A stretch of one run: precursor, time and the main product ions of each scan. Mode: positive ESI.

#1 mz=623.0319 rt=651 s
main peaks: 393.973, 413.977, 455.986, 477.991, 540.006, 623.032
other peaks: 269.936, 331.954, 351.960, 475.996, 558.017

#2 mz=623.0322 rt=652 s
main peaks: 331.952, 393.971, 413.978, 475.992, 477.989, 540.005, 623.033
other peaks: 125.991, 290.927, 351.960, 455.986, 558.018

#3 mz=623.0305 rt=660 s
main peaks: 331.952, 393.969, 413.977, 455.987, 477.989, 540.006, 558.020, 623.032
other peaks: 125.991, 475.995

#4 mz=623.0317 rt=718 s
main peaks: 393.971, 415.970, 475.994, 477.990, 540.007, 558.016, 623.031
other peaks: 289.942, 351.963, 413.974, 455.986

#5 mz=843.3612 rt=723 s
main peaks: 843.362
other peaks: 195.063, 281.099, 299.110, 309.130, 367.137, 385.146, 395.169, 453.172, 471.184, 481.204, 557.222, 567.240, 653.276

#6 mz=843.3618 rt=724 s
main peaks: 843.360
other peaks: 195.063, 281.100, 299.110, 309.131, 367.136, 385.148, 395.168, 453.174, 471.183, 481.205, 557.222, 567.241, 653.278

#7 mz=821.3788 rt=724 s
main peaks: 69.033, 155.070
other peaks: 70.037, 87.043, 115.075, 156.073, 173.080, 241.107, 259.118, 327.142, 345.155, 413.180, 431.191, 517.229

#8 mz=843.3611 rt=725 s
main peaks: 281.099, 843.362
other peaks: 195.063, 299.111, 309.131, 367.136, 385.147, 395.167, 453.174, 471.185, 481.205, 557.219, 567.241, 653.280

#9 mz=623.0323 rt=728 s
main peaks: 331.955, 393.970, 475.993, 477.990, 540.006, 558.019, 623.033
other peaks: 289.944, 413.976, 455.987

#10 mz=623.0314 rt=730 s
main peaks: 393.970, 413.978, 477.988, 540.006, 558.016, 623.032
other peaks: 289.941, 331.954, 351.961, 455.984, 475.995

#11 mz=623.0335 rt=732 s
main peaks: 331.953, 393.972, 413.976, 477.989, 540.006, 558.018, 623.029
other peaks: 455.987, 475.993

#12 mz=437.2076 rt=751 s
main peaks: 195.012, 261.043, 279.054, 279.108, 297.064, 307.138, 437.208
other peaks: 186.007, 204.018, 204.981, 222.991, 241.001, 253.075, 298.131

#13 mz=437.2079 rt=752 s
main peaks: 195.013, 279.054, 279.107, 297.065, 298.133, 307.138, 437.208
other peaks: 177.002, 186.008, 204.981, 222.991, 235.065, 241.003, 261.043

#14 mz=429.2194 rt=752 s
main peaks: 178.018, 187.024, 243.087, 271.118, 290.144, 299.149, 300.151
other peaks: 169.013, 188.024, 262.112, 272.118, 329.051, 337.150, 429.220

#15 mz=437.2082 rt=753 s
main peaks: 195.013, 261.044, 279.054, 297.065, 298.133, 307.138, 437.208
other peaks: 186.007, 204.018, 204.981, 222.991, 235.064, 253.075, 279.107

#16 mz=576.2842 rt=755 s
main peaks: 301.141
other peaks: 149.023, 279.159, 302.144, 437.208, 437.710

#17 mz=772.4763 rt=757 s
main peaks: 353.305, 494.323, 495.327
other peaks: 155.010, 216.062, 322.309, 354.309, 476.315

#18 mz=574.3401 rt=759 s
main peaks: 149.023, 205.086, 279.159
other peaks: 122.096, 150.026, 191.117, 206.089, 280.162, 301.140, 437.208

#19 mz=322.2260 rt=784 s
main peaks: 131.001, 211.205, 217.127, 322.226
other peaks: 95.085, 109.100, 112.028, 149.012, 267.162, 285.173, 285.241, 303.183

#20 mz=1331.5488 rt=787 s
main peaks: 1331.551
other peaks: 155.070

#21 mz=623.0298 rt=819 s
main peaks: 477.988, 540.008, 558.014, 623.030
other peaks: 331.953, 393.970, 413.975, 415.969

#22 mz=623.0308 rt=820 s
main peaks: 393.971, 455.990, 477.989, 540.006, 558.017, 623.031
other peaks: 289.942, 331.953, 413.978, 415.970, 475.994

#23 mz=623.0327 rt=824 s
main peaks: 331.953, 393.970, 455.989, 475.993, 477.990, 540.004, 558.019, 623.031

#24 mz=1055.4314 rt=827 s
main peaks: 1055.430
other peaks: 539.210

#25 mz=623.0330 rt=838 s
main peaks: 289.943, 393.972, 413.978, 455.986, 475.996, 477.989, 540.007, 558.016, 623.033
other peaks: 331.954, 351.961

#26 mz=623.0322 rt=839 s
main peaks: 331.955, 393.969, 415.972, 475.995, 477.988, 540.007, 558.016, 623.033
other peaks: 289.945, 351.962, 455.988

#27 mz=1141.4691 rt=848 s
main peaks: 1141.467

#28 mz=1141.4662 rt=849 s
main peaks: 1141.467

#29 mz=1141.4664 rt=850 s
main peaks: 1141.467

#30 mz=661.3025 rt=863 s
main peaks: 661.302
other peaks: 455.135, 456.139, 605.241

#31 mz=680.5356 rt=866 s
main peaks: 231.143, 350.257, 353.266, 515.396
other peaks: 112.028, 350.759, 351.260, 354.269, 515.898, 516.400

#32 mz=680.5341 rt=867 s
main peaks: 231.143, 350.258, 353.266, 515.395
other peaks: 112.028, 350.759, 351.261, 354.269, 515.897, 516.399

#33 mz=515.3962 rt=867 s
main peaks: 112.028, 223.048, 231.143, 350.257, 350.759
other peaks: 85.101, 121.033, 131.001, 295.193, 313.206, 331.214, 351.260, 387.240, 515.394

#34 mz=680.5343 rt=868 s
main peaks: 231.143, 350.258, 353.266, 515.395
other peaks: 112.028, 350.760, 351.261, 354.270, 515.897, 516.399

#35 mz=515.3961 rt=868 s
main peaks: 112.028, 223.049, 231.144, 350.257, 350.759
other peaks: 85.100, 121.033, 131.001, 295.194, 313.206, 331.216, 351.260, 387.242, 515.397

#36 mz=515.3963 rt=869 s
main peaks: 112.028, 223.048, 231.143, 350.257, 350.758, 515.396
other peaks: 121.033, 131.001, 149.012, 295.194, 313.203, 331.213, 351.260, 387.242

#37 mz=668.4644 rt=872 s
main peaks: 142.026, 650.453, 668.466
other peaks: 82.989, 95.085, 135.116, 191.178, 207.071, 342.270, 632.441, 651.457

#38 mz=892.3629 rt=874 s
main peaks: 892.363
other peaks: 69.033, 155.070, 367.137, 889.355, 889.877, 890.381

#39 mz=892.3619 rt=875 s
main peaks: 892.362
other peaks: 69.033, 155.070, 889.880, 890.380

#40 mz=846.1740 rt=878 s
main peaks: 350.258, 350.760, 515.396, 515.898
other peaks: 351.261, 516.399

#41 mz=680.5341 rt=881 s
main peaks: 350.258, 353.266, 515.395
other peaks: 231.143, 350.760, 351.261, 354.269, 515.897, 516.399

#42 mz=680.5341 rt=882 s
main peaks: 350.258, 353.266, 515.396
other peaks: 231.143, 350.760, 351.261, 354.270, 515.898, 516.400

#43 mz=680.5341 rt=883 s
main peaks: 350.257, 350.760, 353.266, 515.396
other peaks: 231.143, 351.261, 354.269, 515.898, 516.399

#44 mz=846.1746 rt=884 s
main peaks: 350.258, 350.760, 515.396, 515.897
other peaks: 351.261, 516.399

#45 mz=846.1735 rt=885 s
main peaks: 350.258, 350.760, 515.396, 515.897
other peaks: 351.261, 359.264, 516.399

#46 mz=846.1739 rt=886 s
main peaks: 350.258, 350.759, 515.395, 515.897
other peaks: 351.260, 516.399

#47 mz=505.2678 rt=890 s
main peaks: 136.052, 505.267
other peaks: 123.115, 124.112, 137.056, 138.049, 162.068, 218.131

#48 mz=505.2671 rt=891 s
main peaks: 124.112, 136.052
other peaks: 81.069, 123.116, 137.054, 138.049, 162.068, 505.267

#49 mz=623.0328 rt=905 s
main peaks: 393.972, 455.986, 477.987, 540.007, 558.014, 623.030
other peaks: 125.991, 413.974, 415.972

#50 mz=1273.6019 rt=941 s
main peaks: 637.305, 638.309, 1273.601
other peaks: 581.243, 582.246, 639.312

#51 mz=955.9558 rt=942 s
main peaks: 581.242, 637.305, 638.309
other peaks: 582.246, 639.311

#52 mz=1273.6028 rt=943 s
main peaks: 637.305, 638.309, 1273.601
other peaks: 581.242, 582.246, 639.312

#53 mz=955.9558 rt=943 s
main peaks: 581.242, 637.305, 638.308
other peaks: 582.246, 639.311

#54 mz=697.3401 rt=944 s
main peaks: 393.086, 581.243, 637.305, 638.310
other peaks: 147.117, 337.024, 525.179, 526.185, 582.245, 639.308, 656.273, 659.286, 665.286, 665.784

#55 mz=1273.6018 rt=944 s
main peaks: 637.306, 638.309, 1273.603
other peaks: 581.243, 582.246, 639.312

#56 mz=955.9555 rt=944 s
main peaks: 581.243, 637.305, 638.308
other peaks: 582.246, 639.312

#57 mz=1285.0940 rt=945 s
main peaks: 637.305, 638.309, 659.287, 1273.600, 1274.604
other peaks: 581.244, 639.312, 660.291, 661.296, 966.444, 966.945, 967.448, 1275.611, 1285.093

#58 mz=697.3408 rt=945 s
main peaks: 393.085, 581.242, 637.303, 638.309
other peaks: 147.116, 337.023, 469.117, 525.181, 526.182, 582.245, 656.278, 659.286, 665.285, 665.784

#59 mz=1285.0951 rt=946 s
main peaks: 637.305, 638.307, 659.286, 1273.603, 1274.608, 1285.091
other peaks: 581.242, 639.312, 660.291, 661.294, 966.443, 966.946, 967.444, 1275.616

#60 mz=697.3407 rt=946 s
main peaks: 393.087, 581.243, 637.304, 638.309
other peaks: 147.117, 239.047, 337.025, 394.092, 469.119, 525.180, 526.184, 582.248, 639.311, 659.286

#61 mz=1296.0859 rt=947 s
main peaks: 659.287, 660.290, 1296.085
other peaks: 637.305, 638.308, 661.294, 975.457, 977.435, 977.936, 978.438, 1292.574, 1293.085, 1293.590, 1294.094

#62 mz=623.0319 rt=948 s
main peaks: 393.971, 413.976, 455.988, 475.993, 477.990, 540.007, 558.018, 621.309, 623.031
other peaks: 289.944, 331.955, 351.960, 415.973, 433.154

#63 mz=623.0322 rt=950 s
main peaks: 393.971, 475.995, 477.989, 540.006, 558.015, 623.031
other peaks: 125.991, 289.944, 331.954, 351.960, 413.976, 415.973, 455.987, 621.309

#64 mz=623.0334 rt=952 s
main peaks: 331.953, 393.970, 413.977, 455.987, 475.993, 477.988, 540.006, 558.017, 623.031
other peaks: 289.942, 291.938, 351.960, 353.954, 415.974

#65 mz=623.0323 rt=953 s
main peaks: 393.971, 413.976, 477.990, 540.006, 558.017, 623.031
other peaks: 125.991, 289.943, 291.938, 331.954, 351.961, 415.971, 455.989, 475.992

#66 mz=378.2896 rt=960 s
main peaks: 112.028, 131.002, 245.158, 341.306, 378.288
other peaks: 121.033, 149.012, 223.048, 267.269, 323.225

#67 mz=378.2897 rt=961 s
main peaks: 112.028, 131.002, 341.305, 378.289
other peaks: 95.085, 121.033, 149.012, 223.050, 245.158, 267.267, 341.235, 342.308

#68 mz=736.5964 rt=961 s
main peaks: 378.290, 381.297
other peaks: 245.158, 378.791, 379.292, 382.301, 557.442, 557.944, 558.445

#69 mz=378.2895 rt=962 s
main peaks: 112.028, 131.001, 245.159, 378.289
other peaks: 95.086, 121.032, 149.012, 223.049, 267.268, 323.225, 341.305, 359.248

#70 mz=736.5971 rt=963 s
main peaks: 378.289, 381.297
other peaks: 245.159, 378.791, 382.301, 557.443, 557.945, 558.446

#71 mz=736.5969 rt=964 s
main peaks: 381.298
other peaks: 245.159, 378.289, 378.791, 382.301, 557.442, 557.943, 558.446

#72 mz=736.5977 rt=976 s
main peaks: 378.290, 381.298
other peaks: 245.158, 378.792, 379.292, 382.301, 557.443, 557.945, 558.444

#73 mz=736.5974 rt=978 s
main peaks: 378.290, 381.297
other peaks: 378.791, 382.301, 557.443, 557.944, 558.445

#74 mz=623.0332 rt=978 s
main peaks: 331.954, 393.970, 455.988, 475.994, 477.991, 540.007, 558.017, 623.032
other peaks: 269.937, 289.944, 351.960, 373.963, 413.976, 415.973

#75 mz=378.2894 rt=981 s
main peaks: 131.001, 267.269, 341.306, 378.289
other peaks: 85.101, 95.085, 109.101, 112.028, 149.012, 323.225, 341.237, 342.309, 359.247, 359.317

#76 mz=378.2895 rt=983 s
main peaks: 131.001, 341.306, 378.288
other peaks: 112.028, 149.013, 267.268, 323.226, 341.235, 359.245

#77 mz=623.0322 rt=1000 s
main peaks: 331.955, 393.972, 455.989, 475.992, 477.991, 540.005, 623.030
other peaks: 125.992, 413.976, 558.017

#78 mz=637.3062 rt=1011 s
main peaks: 337.023, 393.086, 637.304
other peaks: 147.116, 260.992, 394.089

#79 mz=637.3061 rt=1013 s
main peaks: 147.116, 337.024, 393.087, 637.304
other peaks: 83.049, 148.119, 260.992, 338.024, 394.088, 449.146

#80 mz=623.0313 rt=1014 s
main peaks: 331.953, 393.970, 455.986, 475.992, 477.986, 540.007, 558.017, 623.031

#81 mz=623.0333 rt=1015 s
main peaks: 331.954, 351.960, 393.971, 413.976, 475.992, 477.990, 540.007, 558.017, 623.032
other peaks: 289.943, 455.989

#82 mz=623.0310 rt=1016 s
main peaks: 331.954, 393.971, 413.975, 455.988, 477.987, 540.008, 558.020, 623.031
other peaks: 289.943, 415.973, 475.994

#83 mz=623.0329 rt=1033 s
main peaks: 331.954, 393.971, 455.989, 475.994, 477.990, 540.006, 558.015, 623.031
other peaks: 415.973

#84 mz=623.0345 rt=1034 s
main peaks: 331.954, 393.970, 455.986, 475.995, 477.990, 540.006, 558.017, 623.032
other peaks: 125.991, 289.944, 351.959, 353.956, 413.979, 415.971

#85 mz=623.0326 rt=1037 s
main peaks: 331.954, 393.971, 455.988, 475.994, 477.989, 540.006, 558.018, 623.031
other peaks: 269.938, 289.944, 290.928, 351.961, 413.976, 415.973

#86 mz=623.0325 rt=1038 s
main peaks: 331.954, 393.970, 455.987, 475.994, 477.990, 540.006, 558.018, 623.032
other peaks: 125.991, 289.942, 290.927, 351.960, 413.977, 415.972

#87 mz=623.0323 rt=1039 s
main peaks: 331.953, 393.971, 455.988, 475.994, 477.990, 540.006, 558.017, 623.032
other peaks: 125.991, 269.936, 289.943, 351.960, 413.977, 415.973

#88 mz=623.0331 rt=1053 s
main peaks: 393.969, 455.987, 475.993, 540.008, 623.031
other peaks: 269.937, 289.943, 331.954, 351.960, 413.976, 415.971, 477.989, 558.017

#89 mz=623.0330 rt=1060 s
main peaks: 331.953, 393.971, 413.974, 415.971, 455.988, 475.994, 477.990, 540.005, 558.014, 623.031
other peaks: 125.990, 269.935, 289.943

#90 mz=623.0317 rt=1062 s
main peaks: 331.954, 393.972, 455.988, 475.993, 477.989, 540.006, 558.014, 623.031
other peaks: 351.959, 413.979, 415.973

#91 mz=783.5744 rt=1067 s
main peaks: 393.297, 413.265
other peaks: 301.140, 394.301, 414.268

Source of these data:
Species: Burkholderia cenocepacia
MS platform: impact II
Extract: ethyl acetate
Medium: M9 minimal medium
Method: positive mode, impact II
Genotype: wild type
Strain: J2315
Study: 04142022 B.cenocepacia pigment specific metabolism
